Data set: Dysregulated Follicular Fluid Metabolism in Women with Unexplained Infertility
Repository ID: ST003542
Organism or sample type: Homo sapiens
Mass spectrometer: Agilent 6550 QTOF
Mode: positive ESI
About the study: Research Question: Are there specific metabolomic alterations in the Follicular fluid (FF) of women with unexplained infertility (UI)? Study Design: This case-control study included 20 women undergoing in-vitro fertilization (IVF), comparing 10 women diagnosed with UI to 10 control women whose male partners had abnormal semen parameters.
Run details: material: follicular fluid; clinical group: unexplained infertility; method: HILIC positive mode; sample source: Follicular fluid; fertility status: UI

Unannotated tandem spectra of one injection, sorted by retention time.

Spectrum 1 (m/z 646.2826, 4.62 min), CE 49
strong (>30%): 104.1059

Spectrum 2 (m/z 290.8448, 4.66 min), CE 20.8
strong (>30%): 122.9231 124.9196
medium (5-30%): 160.1311 223.9769
weak (<5%): 115.0856 142.1184

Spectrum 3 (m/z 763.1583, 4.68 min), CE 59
strong (>30%): 184.0704
medium (5-30%): 113.1067 124.9981 169.0923 185.0746 304.1700 423.3143 688.4088
weak (<5%): 104.1041 137.1016 153.1000 156.9632 388.1077 409.3360

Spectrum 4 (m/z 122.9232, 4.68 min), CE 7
strong (>30%): 110.0692

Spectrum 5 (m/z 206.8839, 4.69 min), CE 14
strong (>30%): 122.0936 123.9245 124.0835 138.1066 140.1194 148.0857 165.1081 189.0904 190.0951

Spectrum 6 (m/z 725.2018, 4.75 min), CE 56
strong (>30%): 271.0568
medium (5-30%): 130.1304
weak (<5%): 111.0898 119.0474 129.1001

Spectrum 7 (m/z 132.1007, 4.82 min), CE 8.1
strong (>30%): 132.1003

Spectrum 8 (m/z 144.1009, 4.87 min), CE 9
strong (>30%): 144.1010
weak (<5%): 126.0440

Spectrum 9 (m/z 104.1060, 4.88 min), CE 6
strong (>30%): 104.1058

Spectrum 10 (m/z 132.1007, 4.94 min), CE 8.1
strong (>30%): 132.1008
weak (<5%): 132.4442

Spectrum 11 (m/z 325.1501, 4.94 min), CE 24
strong (>30%): 182.0564
weak (<5%): 183.0609 184.0533

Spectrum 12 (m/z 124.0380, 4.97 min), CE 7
strong (>30%): 124.0377
medium (5-30%): 124.0856
weak (<5%): 124.1095

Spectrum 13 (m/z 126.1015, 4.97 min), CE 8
strong (>30%): 126.1013
weak (<5%): 125.0328 125.0713 125.0947 126.1282

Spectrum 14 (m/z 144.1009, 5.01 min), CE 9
strong (>30%): 144.1009
weak (<5%): 102.0535

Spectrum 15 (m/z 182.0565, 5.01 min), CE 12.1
strong (>30%): 182.0565
weak (<5%): 138.0655

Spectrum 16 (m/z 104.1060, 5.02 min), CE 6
strong (>30%): 104.1055
weak (<5%): 104.4705

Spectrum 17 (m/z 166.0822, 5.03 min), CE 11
strong (>30%): 166.0820
weak (<5%): 109.0622 119.0421 122.0944 135.0419 137.0568 138.0867

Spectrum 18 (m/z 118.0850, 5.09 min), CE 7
strong (>30%): 118.0853
weak (<5%): 118.1268 118.1465

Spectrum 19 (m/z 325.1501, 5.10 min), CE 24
strong (>30%): 182.0561

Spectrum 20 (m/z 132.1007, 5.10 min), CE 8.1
strong (>30%): 132.1003

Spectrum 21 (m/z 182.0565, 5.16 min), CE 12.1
strong (>30%): 182.0563
weak (<5%): 138.0649

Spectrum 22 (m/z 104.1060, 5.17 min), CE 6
strong (>30%): 104.1052

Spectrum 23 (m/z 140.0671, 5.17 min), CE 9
strong (>30%): 140.0670
medium (5-30%): 107.0671 124.0372
weak (<5%): 125.0916

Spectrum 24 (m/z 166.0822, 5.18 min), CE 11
strong (>30%): 166.0827
weak (<5%): 121.0606 122.0914 124.0524 138.0984 150.0877 152.0461

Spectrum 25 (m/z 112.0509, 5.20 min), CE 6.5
strong (>30%): 112.0511
medium (5-30%): 112.0830
weak (<5%): 111.0401

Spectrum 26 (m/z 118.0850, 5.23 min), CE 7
strong (>30%): 118.0852
weak (<5%): 118.1256 118.1434

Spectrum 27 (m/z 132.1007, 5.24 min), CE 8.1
strong (>30%): 132.1008
weak (<5%): 131.9950 132.0556

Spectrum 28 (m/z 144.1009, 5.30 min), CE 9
strong (>30%): 144.1008

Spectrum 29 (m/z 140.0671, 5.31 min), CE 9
strong (>30%): 140.0665
weak (<5%): 115.0520 125.0945

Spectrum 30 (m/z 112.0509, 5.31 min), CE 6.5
strong (>30%): 111.0420 112.0507
medium (5-30%): 112.1112

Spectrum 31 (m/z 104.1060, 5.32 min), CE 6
strong (>30%): 104.1056
weak (<5%): 103.0529

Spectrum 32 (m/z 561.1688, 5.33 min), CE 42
strong (>30%): 112.0977 113.1054 115.0847 127.0848 129.0996 130.1290 143.0823 156.0413 262.0708 307.1619
medium (5-30%): 112.8925 126.1129 137.0566 152.1158 158.0596 196.1056 288.1451 527.0805

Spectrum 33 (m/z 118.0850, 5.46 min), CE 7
strong (>30%): 118.0853
weak (<5%): 118.1254 118.1450

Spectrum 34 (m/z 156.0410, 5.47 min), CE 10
strong (>30%): 156.0409
medium (5-30%): 112.0503

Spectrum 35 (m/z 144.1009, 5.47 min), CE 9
strong (>30%): 144.1006

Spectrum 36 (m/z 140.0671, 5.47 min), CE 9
strong (>30%): 140.0670
weak (<5%): 111.0902

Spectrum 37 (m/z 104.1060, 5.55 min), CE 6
strong (>30%): 104.1054

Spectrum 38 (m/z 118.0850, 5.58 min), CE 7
strong (>30%): 118.0849
weak (<5%): 118.1244

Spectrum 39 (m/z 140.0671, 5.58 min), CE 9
strong (>30%): 140.0668

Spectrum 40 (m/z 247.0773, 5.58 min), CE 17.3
strong (>30%): 247.0769
medium (5-30%): 186.1098
weak (<5%): 102.0538 113.1038 115.0334 124.0837 127.0847 151.1472 158.1308 175.0868 201.0986 231.1775 239.1223 244.0794

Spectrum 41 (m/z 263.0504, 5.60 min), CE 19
strong (>30%): 112.0852 130.0948 135.0063 144.1465 152.1106 165.1128 168.1109 244.0576 263.0490
medium (5-30%): 108.9927 118.0902 125.0669 127.0807 184.0788 191.0855 204.1208 238.1089 244.2298

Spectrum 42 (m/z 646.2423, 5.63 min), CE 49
strong (>30%): 112.0961 175.0346 219.0632 351.0999 365.1165 484.1895 610.3788
medium (5-30%): 113.1057 140.0674 141.0991 146.0765 244.0590 249.1281 258.1063 309.0932 627.3499 643.5472 646.2390

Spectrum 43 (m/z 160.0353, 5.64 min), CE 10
strong (>30%): 116.0452
medium (5-30%): 117.0487 160.0348

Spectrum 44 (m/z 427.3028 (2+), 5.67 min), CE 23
strong (>30%): 113.1053 130.1319 173.1747 238.1086 281.1492 324.1919 425.2918 427.3023
medium (5-30%): 115.0853 156.1490 174.1804 280.1189 298.1730 340.7392 363.7187 407.2793 408.2579 410.2782

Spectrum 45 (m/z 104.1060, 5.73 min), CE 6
strong (>30%): 104.1058

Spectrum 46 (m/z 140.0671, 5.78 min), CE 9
strong (>30%): 140.0668
weak (<5%): 140.1111

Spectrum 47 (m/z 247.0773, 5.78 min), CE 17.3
strong (>30%): 247.0775
weak (<5%): 101.0635 115.0371 142.0802 173.1239 183.1633 229.1139 238.1097

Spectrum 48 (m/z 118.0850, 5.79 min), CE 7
strong (>30%): 118.0847

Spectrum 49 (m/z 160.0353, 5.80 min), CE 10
strong (>30%): 116.0456
medium (5-30%): 117.0480 160.0354

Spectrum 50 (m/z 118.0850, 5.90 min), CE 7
strong (>30%): 118.0859
weak (<5%): 118.1167

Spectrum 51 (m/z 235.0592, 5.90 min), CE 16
strong (>30%): 235.0581
medium (5-30%): 103.0843 114.1091 146.0767 217.0581
weak (<5%): 113.1066 140.1194 160.0903 219.0631

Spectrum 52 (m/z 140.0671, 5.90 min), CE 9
strong (>30%): 140.0673
medium (5-30%): 139.0536 140.1193
weak (<5%): 140.2861

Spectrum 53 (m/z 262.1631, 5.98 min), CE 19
strong (>30%): 145.0479 247.0451 262.1625
medium (5-30%): 101.0580 115.0865 123.0769 124.0372 126.0527 130.1333 133.1264 140.1187 144.0999 204.1217 243.2262 246.0366
weak (<5%): 100.0717 116.0701 185.0773

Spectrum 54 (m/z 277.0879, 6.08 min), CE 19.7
strong (>30%): 277.0873
medium (5-30%): 185.0400
weak (<5%): 108.9934 111.0897 115.0345 125.0047 130.1305 135.0055 185.2152 186.1543 223.1583 238.2008

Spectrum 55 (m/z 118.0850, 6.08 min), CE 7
strong (>30%): 118.0849
weak (<5%): 102.0540

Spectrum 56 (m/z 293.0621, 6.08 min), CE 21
strong (>30%): 142.1219 160.1310
medium (5-30%): 111.0896 112.0832 113.1037 115.0368 129.0506 138.1001 139.0838 150.1259 259.1031 266.1011 288.1687 293.0608
weak (<5%): 191.0833

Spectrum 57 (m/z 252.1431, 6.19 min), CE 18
strong (>30%): 118.0844 252.1423
medium (5-30%): 100.0756 160.0944
weak (<5%): 101.0183 113.1065 114.1260 119.0117 179.0437 216.1211 234.1283

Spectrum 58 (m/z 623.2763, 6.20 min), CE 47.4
strong (>30%): 145.0265 177.0536
medium (5-30%): 117.0330 141.1006
weak (<5%): 143.0801

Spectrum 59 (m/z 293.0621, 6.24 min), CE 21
strong (>30%): 147.0420 160.1294
medium (5-30%): 112.0866 148.0429 159.8164 173.1704 175.0821 198.1118 199.1706 238.1096

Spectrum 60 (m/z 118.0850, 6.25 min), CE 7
strong (>30%): 118.0847
weak (<5%): 117.0706

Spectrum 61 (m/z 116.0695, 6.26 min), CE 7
strong (>30%): 116.0690
weak (<5%): 100.0750

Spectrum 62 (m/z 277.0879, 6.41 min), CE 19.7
strong (>30%): 277.0882
weak (<5%): 122.0604 124.0383 132.0597 140.0658 187.0513 214.0610

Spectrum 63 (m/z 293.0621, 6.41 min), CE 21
strong (>30%): 101.0600 102.0519 128.0675 143.0707 155.1017 160.1044 160.1292 162.1146 170.0765 180.1171 209.1219 210.0749 259.1210 275.1357
medium (5-30%): 112.1088 114.0564 148.9440 164.1117

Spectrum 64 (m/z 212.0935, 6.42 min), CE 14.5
strong (>30%): 176.0730 212.0943
medium (5-30%): 103.0195 108.9963 119.0838 121.0279 123.0110 128.1154 147.0463 158.0621 168.1072 177.0761 184.0649

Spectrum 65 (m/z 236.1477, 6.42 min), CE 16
strong (>30%): 236.1471
medium (5-30%): 105.0520
weak (<5%): 105.0724 113.0704 114.0717 117.0522 118.0865 129.0514 143.0673 144.0928 151.0749 172.0716 172.1310 181.0956 182.1421 188.1222 190.1384 218.0792

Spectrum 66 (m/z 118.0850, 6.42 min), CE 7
strong (>30%): 118.0845
weak (<5%): 104.0473

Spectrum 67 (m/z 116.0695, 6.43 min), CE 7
strong (>30%): 116.0693
medium (5-30%): 116.1072

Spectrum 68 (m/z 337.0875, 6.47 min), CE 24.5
strong (>30%): 121.0302 126.0788 265.1190
medium (5-30%): 128.1074 138.0998 158.0607 159.0430 162.1098 201.1209 202.1079 229.0975 266.1183 281.1587 284.1361 291.1305 321.1441 322.1885 335.1766

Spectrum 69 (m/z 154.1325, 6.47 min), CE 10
strong (>30%): 154.1317
weak (<5%): 110.0796 112.0793 128.0562

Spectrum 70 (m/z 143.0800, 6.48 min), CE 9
strong (>30%): 143.0801
medium (5-30%): 101.0698
weak (<5%): 126.0520

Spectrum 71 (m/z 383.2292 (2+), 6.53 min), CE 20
strong (>30%): 129.0999 170.1276 238.1072 281.1484 282.1543 363.2034 365.2179 366.2074 381.1909 383.2269
medium (5-30%): 100.0738 113.1051 128.1156 152.1154 154.1322 172.1440 255.1352 381.2139

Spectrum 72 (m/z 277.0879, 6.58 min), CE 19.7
strong (>30%): 277.0875
medium (5-30%): 127.0297 131.0562 146.0769 230.1373
weak (<5%): 114.0553 117.0743 143.0563 144.0631 148.0361 150.0515 156.0269 156.0617 159.0738 174.0738 176.1153 194.1111 258.0959

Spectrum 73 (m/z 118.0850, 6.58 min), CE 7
strong (>30%): 118.0853
weak (<5%): 116.9962 117.0592 118.0334

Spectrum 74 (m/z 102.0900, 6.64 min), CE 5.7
strong (>30%): 102.0900
medium (5-30%): 102.0497 102.1250
